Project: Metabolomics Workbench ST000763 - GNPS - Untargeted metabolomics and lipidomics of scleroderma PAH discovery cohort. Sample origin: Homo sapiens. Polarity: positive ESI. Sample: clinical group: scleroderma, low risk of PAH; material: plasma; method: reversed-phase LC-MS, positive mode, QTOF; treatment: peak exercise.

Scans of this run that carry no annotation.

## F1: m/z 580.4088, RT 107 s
	104.1070 ... 2
	184.0727 ... 12
	504.3424 ... 8
	522.3563 ... 100
	580.4088 ... 13

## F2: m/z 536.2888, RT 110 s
	117.0089 ... 6
	147.0189 ... 2
	165.0307 ... 10
	183.0395 ... 15
	215.0795 ... 4
	229.0020 ... 29
	281.0471 ... 6
	326.9623 ... 2
	379.1136 ... 9
	417.1521 ... 2
	435.1667 ... 100
	477.1848 ... 3
	491.2272 ... 34
	501.3937 ... 7
	536.2829 ... 23

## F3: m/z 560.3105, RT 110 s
	104.1090 ... 4
	281.2507 ... 3
	301.2724 ... 1
	319.2764 ... 1
	443.2499 ... 1
	445.2088 ... 2
	499.1859 ... 1
	500.1592 ... 1
	501.2359 ... 26
	525.4413 ... 1
	543.4527 ... 1
	560.3076 ... 100

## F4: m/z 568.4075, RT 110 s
	100.1120 ... 3
	104.1068 ... 2
	184.0730 ... 16
	492.3443 ... 5
	510.3547 ... 100
	568.4044 ... 14

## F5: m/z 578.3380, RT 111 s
	88.0750 ... 4
	88.1123 ... 28
	104.1081 ... 5
	147.0200 ... 3
	165.0303 ... 6
	183.0389 ... 10
	229.0030 ... 26
	321.2048 ... 3
	379.1021 ... 12
	393.0753 ... 3
	435.1642 ... 100
	457.1991 ... 24
	479.1925 ... 6
	491.2315 ... 12
	517.1683 ... 2
	518.2561 ... 28
	520.3450 ... 3
	533.2746 ... 6

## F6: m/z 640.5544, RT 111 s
	83.0858 ... 1
	100.1131 ... 21
	127.1143 ... 1
	281.2481 ... 2
	299.2611 ... 1
	317.2699 ... 2
	356.2193 ... 1
	500.3146 ... 1
	505.4339 ... 1
	577.4861 ... 1
	579.4158 ... 1
	580.3978 ... 4
	623.4577 ... 1
	640.5499 ... 100

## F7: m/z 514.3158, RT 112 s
	100.1121 ... 9
	119.0849 ... 3
	415.2082 ... 6
	457.1527 ... 22
	458.1537 ... 100
	514.3165 ... 73

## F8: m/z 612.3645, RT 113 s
	100.1101 ... 2
	133.0638 ... 2
	177.0899 ... 3
	201.0940 ... 3
	221.0882 ... 2
	357.0720 ... 2
	379.1883 ... 6
	457.0141 ... 3
	487.0466 ... 4
	492.1728 ... 2
	497.1026 ... 2
	513.3642 ... 3
	539.1927 ... 2
	552.2924 ... 6
	556.1381 ... 5
	559.4481 ... 5
	577.2466 ... 2
	577.4800 ... 22
	595.1723 ... 4
	595.2655 ... 2
	595.4872 ... 4
	612.3674 ... 100

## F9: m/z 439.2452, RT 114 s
	133.0630 ... 2
	135.0805 ... 2
	207.0993 ... 3
	263.1284 ... 4
	267.2854 ... 3
	319.1955 ... 100
	320.1975 ... 4
	379.2174 ... 15
	439.2495 ... 26

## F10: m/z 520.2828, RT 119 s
	83.0503 ... 3
	171.1167 ... 4
	175.0142 ... 2
	184.0747 ... 3
	227.0491 ... 2
	257.0575 ... 3
	283.1118 ... 5
	313.1204 ... 29
	369.1884 ... 5
	447.1945 ... 46
	503.2544 ... 100
	520.2841 ... 18

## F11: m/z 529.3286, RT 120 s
	86.1006 ... 2
	104.1087 ... 8
	133.0837 ... 2
	134.0920 ... 3
	184.0756 ... 3
	240.1001 ... 2
	316.9490 ... 3
	327.2876 ... 5
	328.2089 ... 2
	329.2147 ... 5
	330.2079 ... 5
	381.1615 ... 4
	445.1993 ... 8
	470.2722 ... 2
	485.1864 ... 2
	492.2724 ... 2
	492.3419 ... 10
	493.3127 ... 2
	499.7931 ... 3
	512.1939 ... 4
	512.4447 ... 2
	529.3276 ... 100

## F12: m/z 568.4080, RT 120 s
	104.1069 ... 2
	184.0729 ... 13
	492.3431 ... 7
	510.3553 ... 100
	568.4075 ... 14
